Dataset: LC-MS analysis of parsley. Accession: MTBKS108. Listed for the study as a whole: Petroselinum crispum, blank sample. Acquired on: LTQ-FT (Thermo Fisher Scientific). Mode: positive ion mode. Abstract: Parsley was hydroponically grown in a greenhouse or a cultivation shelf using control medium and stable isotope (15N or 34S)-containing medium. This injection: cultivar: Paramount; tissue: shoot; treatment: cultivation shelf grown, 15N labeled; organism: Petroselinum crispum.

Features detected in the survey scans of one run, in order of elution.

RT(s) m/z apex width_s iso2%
1302 409.1094 3.2e4 16 -
1302 509.6751 2.9e4 18 -
1305 605.1355 3.4e4 35 -
1305 571.2190 2.9e4 52 -
1309 576.2028 2.8e4 20 -
1319 721.2385 4.3e4 30 -
1337 394.0543 2.1e4 75 -
1340 1059.3735 3.6e4 85 -
1345 567.1441 5.2e4 64 -
1352 546.2143 2.3e4 56 -
1354 703.2607 7.5e4 88 -
1358 517.7186 2.0e4 20 -
1362 386.2012 8.2e4 88 -
1370 704.2653 2.2e4 81 -
1373 962.2462 2.2e4 35 -
1373 750.1985 2.1e4 20 -
1380 513.0877 2.6e4 43 -
1386 391.1353 6.4e4 27 -
1386 183.0861 3.3e4 103 -
1390 728.3171 8.1e4 19 -
1390 749.2461 6.3e4 23 -
1394 388.1806 1.2e5 19 -
1394 409.1097 8.0e4 19 -
1394 623.2742 4.5e4 14 -
1398 615.2454 3.2e4 21 -
1398 385.1680 2.4e4 18 -
1401 505.2480 1.7e5 14 -
1401 253.1278 1.1e5 17 -
1401 291.0837 7.3e4 17 -
1401 631.2205 7.0e4 25 -
1401 270.1542 6.2e4 21 -
1401 610.2906 6.0e4 18 -
1401 593.2659 2.9e4 18 -
1401 275.1092 2.4e4 17 -
1401 543.2031 2.3e4 21 -
1405 964.8250 2.3e4 82 -
1408 465.1730 4.1e4 13 -
1411 475.2152 3.1e4 27 -
1415 383.2034 1.1e5 17 -
1415 289.0680 3.2e4 19 -
1415 614.3451 2.8e4 35 -
1415 341.1929 2.5e4 23 -
1424 749.2434 2.4e4 23 -
1427 623.2741 8.1e4 11 -
1427 728.3161 2.9e4 18 -
1427 640.2992 2.1e4 11 -
1427 750.2146 2.1e4 20 -
1430 758.3273 1.5e5 12 -
1430 409.1099 1.5e5 20 -
1430 779.2555 9.8e4 12 -
1430 325.1124 6.4e4 15 -
1430 579.2465 4.7e4 20 -
1430 371.1539 4.0e4 43 -
1430 393.1361 3.4e4 17 -
1430 416.2122 3.4e4 17 -
1430 763.2829 3.3e4 12 -
1430 913.2520 2.4e4 12 -
1441 421.1824 1.2e5 18 -
1441 183.0780 9.0e4 18 -
1441 523.2136 7.9e4 18 -
1441 277.0679 3.0e4 18 -
1441 243.1485 2.6e4 43 -
1441 433.1825 2.1e4 24 -
1457 385.1378 2.5e4 40 -
1461 358.2068 2.2e4 44 -
1469 273.0886 1.1e5 15 -
1473 473.2352 1.7e5 24 -
1473 383.2033 4.8e4 24 -
1473 704.2181 2.4e4 29 -
1476 315.1487 7.7e4 18 -
1485 349.1069 4.0e4 20 -
1485 545.1091 2.4e4 80 -
1490 485.0932 7.6e4 42 -
1490 253.1280 3.5e4 13 -
1490 270.1541 2.9e4 11 -
1490 629.1980 2.2e4 26 -
1494 728.3165 4.2e4 11 -
1494 388.1805 3.9e4 13 -
1494 613.2293 2.0e4 37 -
1496 593.2628 3.9e4 14 -
1496 608.2778 3.3e4 24 -
1496 610.2900 2.4e4 22 -
1496 371.1538 2.0e4 32 -
1499 363.1259 9.5e4 20 -
1499 517.2752 9.4e4 11 -
1499 209.1018 8.6e4 24 -
1499 503.1982 7.4e4 11 -
1499 395.0623 3.6e4 24 -
1499 339.1900 3.4e4 12 -
1499 962.2446 3.3e4 43 -
1499 967.4136 3.2e4 29 -
1499 561.1954 2.9e4 17 -
1499 779.2564 2.9e4 14 -
1499 959.6814 2.4e4 63 -
1499 1122.3569 2.3e4 29 -
1499 474.2397 2.1e4 11 -
1501 734.1914 1.7e5 17 -
1501 813.3188 1.5e5 12 -
1501 538.1718 1.5e5 17 -
1501 877.8055 1.4e5 14 -
1501 1038.4475 1.3e5 11 -
1501 1074.3264 1.2e5 14 -
1501 427.1446 1.1e5 14 -
1501 507.2194 1.1e5 17 -
1501 259.0809 1.0e5 14 -
1501 1047.8726 9.9e4 12 -
1501 705.2369 9.4e4 17 -
1501 1045.3770 9.1e4 14 -
1501 870.3221 8.9e4 14 -
1501 883.2462 8.8e4 20 -
1501 1218.9481 8.3e4 12 -
1501 707.7361 8.0e4 14 -
1501 863.3300 7.2e4 12 -
1501 368.1033 6.8e4 14 -
1501 726.3377 6.3e4 11 -
1501 693.2594 5.5e4 12 -
1501 700.7568 5.5e4 17 -
1501 417.1960 5.1e4 12 -
1501 394.0557 4.7e4 24 -
1501 530.1853 4.7e4 14 -
1501 385.1705 4.6e4 24 -
1501 1040.8894 4.2e4 11 -
1501 635.2387 4.2e4 14 -
1501 750.2043 4.1e4 24 -
1501 562.9519 4.0e4 38 -
1501 562.0732 3.0e4 21 -
1501 1059.3573 3.0e4 25 -
1501 675.7528 2.8e4 14 -
1501 1120.6169 2.8e4 29 -
1501 677.0210 2.6e4 25 -
1501 204.0862 2.5e4 20 -
1501 747.0953 2.4e4 17 -
1504 663.1959 1.2e5 14 -
1504 563.2195 3.3e4 17 -
1504 680.2253 3.2e4 13 -
1504 441.0677 3.0e4 24 -
1508 542.1154 5.5e4 73 -
1508 654.2796 5.4e4 25 -
1510 675.2095 3.8e4 20 -
1514 394.1700 2.1e4 20 -
1524 314.1441 7.8e4 48 -
1524 297.1174 5.3e4 36 -
1529 385.1384 8.0e4 16 20
1529 416.1752 6.5e4 40 -
1529 339.0917 5.4e4 37 -
1529 296.1697 2.4e4 57 -
1529 437.1043 2.3e4 30 -
1540 545.1260 2.1e4 41 -
1545 268.1386 2.3e4 61 -
1550 289.0682 2.6e4 50 -
1550 253.1278 2.4e4 20 -
1565 358.1704 3.7e4 19 -
1565 391.1138 2.1e4 28 -
1570 542.1148 1.9e5 18 -
1575 314.1440 1.4e5 28 -
1575 335.0734 7.4e4 28 -
1575 297.1175 6.2e4 17 -
1575 322.0340 2.3e4 35 -
1575 280.1391 2.2e4 35 -
1575 429.1905 2.0e4 64 -
1578 382.2067 1.0e5 19 -
1578 414.1965 5.8e4 28 -
1578 403.1361 3.8e4 24 -
1578 747.9231 3.4e4 20 -
1578 394.1709 2.8e4 20 -
1582 582.7379 2.0e5 19 -
1582 568.2622 1.3e5 14 -
1582 416.1759 1.3e5 14 -
1582 464.2011 7.6e4 18 -
1582 353.1447 7.3e4 19 -
1582 679.3174 5.6e4 14 -
1582 339.0918 5.5e4 19 -
1582 341.1484 5.3e4 14 -
1582 437.1035 5.1e4 28 -
1582 576.2259 3.3e4 25 -
1582 298.1499 2.5e4 23 -
1582 1127.6329 2.3e4 52 -
1585 435.1240 3.7e4 30 -
1585 572.1393 3.1e4 23 -
1585 402.1959 2.5e4 21 -
1585 509.1882 2.4e4 19 -
1596 300.1649 1.7e5 25 -
1596 328.1962 1.7e5 25 -
1596 603.2273 4.4e4 15 -
1596 283.1383 2.3e4 15 -
1600 477.1082 1.1e5 15 -
1600 282.1539 7.1e4 19 -
1600 514.0798 6.2e4 18 -
1600 303.0840 5.3e4 22 -
1600 485.1259 4.9e4 15 -
1600 569.1180 4.3e4 53 -
1600 405.1326 4.2e4 24 -
1600 505.1955 4.0e4 21 -
1600 310.1851 2.9e4 35 -
1600 241.0546 2.4e4 21 -
1600 287.1092 2.1e4 32 -
1604 351.0869 2.0e5 21 -
1604 277.0142 5.5e4 18 -
1604 561.1970 5.3e4 50 -
1604 517.7186 4.5e4 46 -
